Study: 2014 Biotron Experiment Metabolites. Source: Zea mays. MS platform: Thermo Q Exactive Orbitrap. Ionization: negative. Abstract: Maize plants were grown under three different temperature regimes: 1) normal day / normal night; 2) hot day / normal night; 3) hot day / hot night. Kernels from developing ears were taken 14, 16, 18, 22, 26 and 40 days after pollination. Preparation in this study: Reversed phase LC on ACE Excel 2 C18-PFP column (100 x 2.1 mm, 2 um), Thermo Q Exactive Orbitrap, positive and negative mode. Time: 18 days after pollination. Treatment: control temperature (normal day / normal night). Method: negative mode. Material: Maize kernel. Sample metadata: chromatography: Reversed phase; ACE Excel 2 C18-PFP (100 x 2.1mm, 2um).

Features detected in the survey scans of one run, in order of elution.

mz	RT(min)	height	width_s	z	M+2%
859.536	14.99	1.7e5	123	-	-
112.972	14.99	5.5e4	3	-	-
814.603	15.00	1.7e5	46	-	-
140.986	15.02	1.8e5	2	-	-
98.955	15.02	9.2e4	130	-	-
142.982	15.03	1.5e5	10	-	-
439.273	15.03	5.1e4	5	1	-
902.512	15.04	2.2e5	149	-	-
836.528	15.06	1.4e5	155	-	-
816.614	15.07	3.9e4	44	1	-
249.149	15.07	2.3e5	5	1	-
888.677	15.07	1.0e5	91	-	-
140.986	15.08	1.9e5	4	-	-
350.269	15.10	5.9e4	5	1	-
87.008	15.12	1.4e5	15	-	-
568.361	15.13	1.6e5	10	1	-
100.961	15.14	1.1e5	22	-	-
112.973	15.14	6.0e4	7	-	-
962.607	15.14	4.1e4	29	-	-
90.994	15.14	3.3e4	3	-	-
140.986	15.15	1.8e5	4	-	-
113.110	15.16	3.3e4	4	-	-
889.683	15.17	6.3e4	78	-	-
769.501	15.17	1.0e5	114	-	-
100.961	15.18	1.0e5	2	-	-
208.054	15.18	3.4e4	24	-	-
142.982	15.19	1.5e5	6	-	-
311.223	15.19	6.1e4	6	1	-
113.018	15.19	4.2e4	13	-	-
961.603	15.20	1.4e5	22	-	-
271.227	15.20	2.8e5	5	1	-
339.215	15.20	4.3e4	5	-	-
140.986	15.21	1.8e5	5	-	-
112.972	15.23	5.9e4	6	-	-
716.514	15.23	4.9e4	46	-	-
90.994	15.23	3.3e4	5	-	-
269.212	15.25	3.4e5	5	1	-
715.511	15.25	1.6e5	57	-	-
337.199	15.25	6.7e4	5	1	-
100.961	15.25	1.2e5	4	-	-
363.215	15.25	6.4e4	5	1	-
295.227	15.26	4.0e5	6	1	-
714.509	15.27	3.7e5	58	-	-
399.275	15.28	1.7e5	5	1	-
142.982	15.28	1.7e5	5	-	-
389.247	15.28	1.2e5	5	1	31
326.189	15.28	5.5e4	6	-	-
100.961	15.29	1.2e5	2	-	-
782.495	15.29	6.5e4	47	-	-
87.008	15.31	1.3e5	6	-	-
112.972	15.32	7.5e4	5	-	-
96.969	15.32	2.0e5	100	-	-
140.986	15.33	1.8e5	7	-	-
365.236	15.34	3.6e4	4	-	-
100.961	15.35	1.1e5	2	-	-
140.986	15.38	1.9e5	3	-	-
861.548	15.39	5.1e4	89	-	-
989.644	15.39	6.9e4	37	-	-
297.243	15.42	1.5e5	8	-	-
990.648	15.42	4.3e4	30	-	-
87.008	15.43	1.3e5	40	-	-
740.524	15.43	3.9e4	41	-	-
509.011	15.45	3.7e4	4	-	-
511.008	15.45	3.6e4	6	-	-
140.986	15.46	1.9e5	5	-	-
721.502	15.47	1.8e5	138	1	-
101.024	15.47	8.1e4	4	-	-
112.972	15.47	5.3e4	6	-	-
100.961	15.48	1.3e5	12	-	-
363.215	15.51	6.7e4	7	-	-
770.504	15.52	5.4e4	93	-	-
140.986	15.54	2.0e5	6	-	-
112.972	15.54	6.4e4	3	-	-
113.018	15.55	4.0e4	1	-	-
568.429	15.55	3.4e4	18	-	-
356.186	15.56	1.4e5	5	-	-
142.982	15.57	1.7e5	21	-	-
112.999	15.58	1.8e5	4	-	-
112.954	15.58	4.4e4	7	-	-
220.147	15.60	3.9e4	4	-	-
694.956	15.60	5.4e4	23	-	-
751.075	15.61	1.2e5	8	1	25
277.217	15.62	6.3e4	5	1	-
112.955	15.63	3.9e4	3	-	-
387.156	15.64	5.6e4	5	1	-
140.986	15.65	1.9e5	4	-	-
113.017	15.65	4.3e4	7	-	-
142.982	15.66	1.7e5	9	-	-
802.560	15.68	1.7e5	140	-	-
326.270	15.69	3.3e4	4	-	-
112.953	15.69	4.5e4	4	-	-
140.986	15.70	1.9e5	3	-	-
101.024	15.73	7.4e4	25	-	-
748.520	15.73	4.5e4	111	-	-
113.017	15.75	4.2e4	6	-	-
100.961	15.75	1.4e5	22	-	-
140.986	15.80	2.0e5	6	-	-
129.019	15.80	4.2e4	44	-	-
326.233	15.80	4.0e4	6	1	-
144.977	15.80	9.7e4	70	-	-
895.551	15.82	2.3e5	111	-	-
857.520	15.83	1.6e5	23	-	-
803.564	15.84	9.2e4	134	-	-
142.982	15.85	1.9e5	5	-	-
713.496	15.85	3.6e4	22	-	-
239.060	15.86	8.3e4	7	-	-
227.077	15.86	5.6e4	225	-	-
313.078	15.86	4.5e4	6	-	-
113.110	15.86	3.3e4	7	-	-
98.972	15.88	5.8e4	98	-	-
712.493	15.88	7.4e4	27	-	-
112.972	15.89	6.4e4	6	-	-
142.982	15.89	1.7e5	3	-	-
858.522	15.89	8.5e4	24	-	-
825.563	15.91	7.7e4	27	-	-
963.537	15.91	6.3e4	94	-	-
140.986	15.93	2.1e5	7	-	-
144.992	15.93	9.0e4	122	-	-
271.227	15.93	6.4e4	29	-	-
98.955	15.94	1.1e5	54	-	-
113.018	15.94	4.0e4	2	-	-
142.982	15.95	1.8e5	6	-	-
100.961	15.96	1.4e5	3	-	-
908.560	15.96	3.4e4	5	1	-
112.953	15.97	4.3e4	4	-	-
100.961	15.99	1.3e5	3	-	-
140.986	16.01	2.0e5	4	-	-
356.186	16.03	1.8e5	5	1	-
891.548	16.04	4.7e4	23	-	-
831.597	16.04	1.0e5	121	-	-
140.986	16.05	2.0e5	7	-	-
695.465	16.05	5.7e4	121	-	-
816.532	16.06	5.1e4	112	-	-
142.982	16.06	1.9e5	5	-	-
983.595	16.07	2.4e5	12	1	23
101.024	16.09	6.9e4	24	-	-
113.017	16.10	4.8e4	11	-	-
112.972	16.11	7.8e4	15	-	-
112.955	16.13	4.4e4	9	-	-
457.184	16.13	3.7e4	7	1	-
106.041	16.16	8.7e4	1	-	-
142.982	16.16	1.8e5	5	-	-
113.017	16.16	4.3e4	4	-	-
831.505	16.19	1.7e5	27	-	-
142.982	16.23	1.9e5	7	-	-
832.508	16.23	9.1e4	25	-	-
98.955	16.24	1.1e5	5	-	-
113.017	16.24	4.4e4	9	-	-
112.955	16.24	3.6e4	6	-	-
745.501	16.25	3.3e4	112	-	-
894.548	16.26	3.9e5	117	-	-
140.986	16.26	2.1e5	8	-	-
962.537	16.27	1.3e5	102	-	-
98.955	16.27	1.1e5	7	-	-
681.295	16.27	9.2e4	5	1	11
112.954	16.29	4.5e4	2	-	-
140.986	16.30	2.1e5	4	-	-
112.972	16.31	6.9e4	5	-	-
113.110	16.31	3.9e4	5	-	-
858.623	16.32	1.0e5	120	-	-
896.556	16.33	7.4e4	111	-	-
832.606	16.34	1.9e5	130	-	-
747.518	16.36	9.2e4	133	-	-
218.067	16.39	5.1e4	101	-	-
533.182	16.39	4.1e5	6	1	-
112.999	16.39	1.8e5	7	-	-
486.398	16.40	1.2e5	87	1	-
112.953	16.40	5.0e4	4	-	-
347.219	16.40	3.1e5	5	1	-
142.982	16.40	1.9e5	10	-	-
98.955	16.40	1.3e5	5	-	-
743.485	16.40	1.1e5	85	-	-
536.180	16.40	6.6e4	53	-	-
817.621	16.40	3.6e4	23	1	-
483.195	16.41	8.0e4	5	1	-
551.183	16.41	5.4e4	5	1	-
415.208	16.41	2.0e5	5	1	-
325.238	16.42	1.1e5	6	1	-
816.619	16.42	7.1e4	19	-	-
140.986	16.43	2.0e5	6	-	-
112.973	16.43	7.4e4	4	-	-
535.178	16.43	1.9e5	83	-	-
744.954	16.43	3.3e4	24	-	-
98.955	16.44	1.1e5	5	-	-
407.203	16.45	1.1e5	22	-	-
113.018	16.47	4.5e4	4	-	-
672.470	16.48	4.4e4	110	-	-
140.986	16.49	2.0e5	3	-	-
142.982	16.51	1.8e5	2	-	-
804.575	16.53	1.1e5	132	-	-
101.024	16.56	6.9e4	27	-	-
789.582	16.57	5.4e4	14	-	-
900.593	16.59	3.4e4	85	-	-
856.569	16.61	4.9e4	14	-	-
621.436	16.61	1.0e5	10	1	-
777.547	16.62	5.0e4	12	-	-
740.564	16.63	1.3e5	14	1	-
923.551	16.63	3.7e4	11	-	-
87.008	16.64	1.3e5	39	-	-
671.467	16.64	1.0e5	128	-	-
